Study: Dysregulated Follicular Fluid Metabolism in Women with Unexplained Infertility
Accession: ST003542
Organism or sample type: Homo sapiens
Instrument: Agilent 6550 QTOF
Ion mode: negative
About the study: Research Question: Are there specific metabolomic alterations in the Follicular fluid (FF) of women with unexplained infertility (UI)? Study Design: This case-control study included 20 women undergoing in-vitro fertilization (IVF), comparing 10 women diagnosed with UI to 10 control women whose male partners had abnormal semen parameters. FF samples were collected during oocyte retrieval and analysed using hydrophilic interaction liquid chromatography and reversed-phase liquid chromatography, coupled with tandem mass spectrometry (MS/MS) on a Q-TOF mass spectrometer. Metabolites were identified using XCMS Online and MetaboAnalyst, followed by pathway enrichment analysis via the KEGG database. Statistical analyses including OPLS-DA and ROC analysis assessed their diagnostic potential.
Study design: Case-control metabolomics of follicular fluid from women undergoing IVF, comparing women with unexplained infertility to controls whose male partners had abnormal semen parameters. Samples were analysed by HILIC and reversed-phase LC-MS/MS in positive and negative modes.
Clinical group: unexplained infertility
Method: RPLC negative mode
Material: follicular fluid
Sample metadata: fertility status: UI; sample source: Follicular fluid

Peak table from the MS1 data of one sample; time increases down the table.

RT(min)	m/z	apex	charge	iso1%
10.22	199.8015	7.2e4	-	-
10.22	545.4150	5.4e4	1	34
10.22	385.3065	4.2e4	1	27
10.22	475.3723	4.0e4	1	28
10.22	451.3732	2.3e4	1	32
10.22	527.4243	1.6e4	1	35
10.22	201.7982	1.6e4	-	-
10.22	609.4651	1.2e4	1	38
10.22	563.4229	1.0e4	1	40
10.22	435.3760	9.8e3	-	-
10.22	469.3358	7.9e3	-	-
10.27	593.4734	5.6e5	1	39
10.27	521.4157	1.7e5	1	30
10.27	433.3624	2.4e4	1	31
10.27	615.4532	2.4e4	1	40
10.27	425.3932	1.6e4	1	26
10.27	605.4672	1.5e4	1	44
10.27	590.4429	8.6e3	-	-
10.27	557.3885	8.1e3	-	-
10.27	543.3973	7.6e3	-	-
10.27	499.3727	6.7e3	-	-
10.27	485.2793	6.5e3	-	-
10.39	595.4890	7.1e5	1	38
10.39	473.2782	3.7e5	1	28
10.39	617.4670	2.7e4	1	39
10.39	489.2713	8.4e3	-	-
10.44	501.3896	1.1e5	1	31
10.44	571.4310	3.3e4	-	-
10.44	687.4383	2.2e4	1	42
10.44	477.3871	1.9e4	1	32
10.50	573.4474	3.6e5	1	35
10.50	567.4568	1.1e5	1	35
10.50	503.4046	9.5e4	1	30
10.50	555.4553	7.1e4	1	32
10.50	547.4305	5.8e4	1	32
10.50	483.3783	3.3e4	1	37
10.50	565.4401	3.1e4	1	35
10.50	589.4394	2.3e4	-	-
10.50	479.4029	1.3e4	1	33
10.50	609.4225	1.2e4	1	40
10.50	689.4559	7.6e3	-	-
10.55	575.4630	6.7e5	1	38
10.55	577.4778	4.3e5	1	33
10.55	549.4472	3.0e5	1	31
10.55	529.4209	1.9e5	1	32
10.55	569.4725	1.5e5	1	38
10.55	523.4304	8.6e4	1	30
10.55	160.8389	7.8e4	-	-
10.55	162.8359	7.7e4	-	-
10.55	605.4000	4.1e4	1	36
10.55	505.4196	3.9e4	1	32
10.55	525.4445	2.8e4	1	26
10.55	581.4957	2.6e4	1	29
10.55	611.4362	2.5e4	1	36
10.55	164.8329	2.5e4	-	-
10.55	587.4340	1.5e4	-	-
10.55	625.4967	1.5e4	1	44
10.55	607.4808	1.3e4	-	-
10.55	481.4193	1.3e4	1	35
10.55	585.4192	1.3e4	1	42
10.55	510.3360	1.0e4	-	-
10.55	511.3341	7.9e3	-	-
10.55	218.0273	7.9e3	-	-
10.55	219.0234	7.1e3	-	-
10.55	627.5103	6.9e3	-	-
10.55	651.5104	6.7e3	-	-
10.55	661.4708	6.5e3	-	-
10.55	630.3778	6.5e3	-	-
10.61	551.4627	3.6e5	1	34
10.61	531.4351	9.0e4	1	32
10.61	633.5020	4.5e4	1	39
10.61	734.5267	4.0e4	-	-
10.61	583.4874	3.3e4	1	36
10.61	533.4494	2.5e4	1	33
10.61	669.4780	2.5e4	1	43
10.61	896.5770	2.0e4	1	47
10.61	619.4651	1.8e4	1	40
10.61	511.4081	1.2e4	1	40
10.61	509.4499	6.4e3	-	-
10.66	557.4525	6.5e5	1	39
10.66	609.5020	4.3e4	1	37
10.66	635.5169	3.3e4	1	39
10.66	645.4788	2.3e4	1	40
10.66	672.4934	8.1e3	-	-
10.66	592.2033	7.1e3	-	-
10.72	707.4822	9.0e3	1	40
10.78	530.2961	7.9e4	-	-
10.78	540.3244	7.8e4	-	-
10.78	709.4980	7.6e4	1	39
10.78	659.5052	2.4e4	1	39
10.78	535.4648	1.2e4	1	33
10.78	569.3591	6.7e3	-	-
10.85	735.5151	1.8e5	1	40
10.85	571.4908	1.2e5	-	-
10.85	611.5183	7.4e4	1	36
10.85	719.5247	6.5e4	1	39
10.85	573.4828	5.3e4	-	-
10.85	647.4932	4.9e4	1	37
10.85	561.4797	4.5e4	1	35
10.85	685.5211	3.8e4	1	42
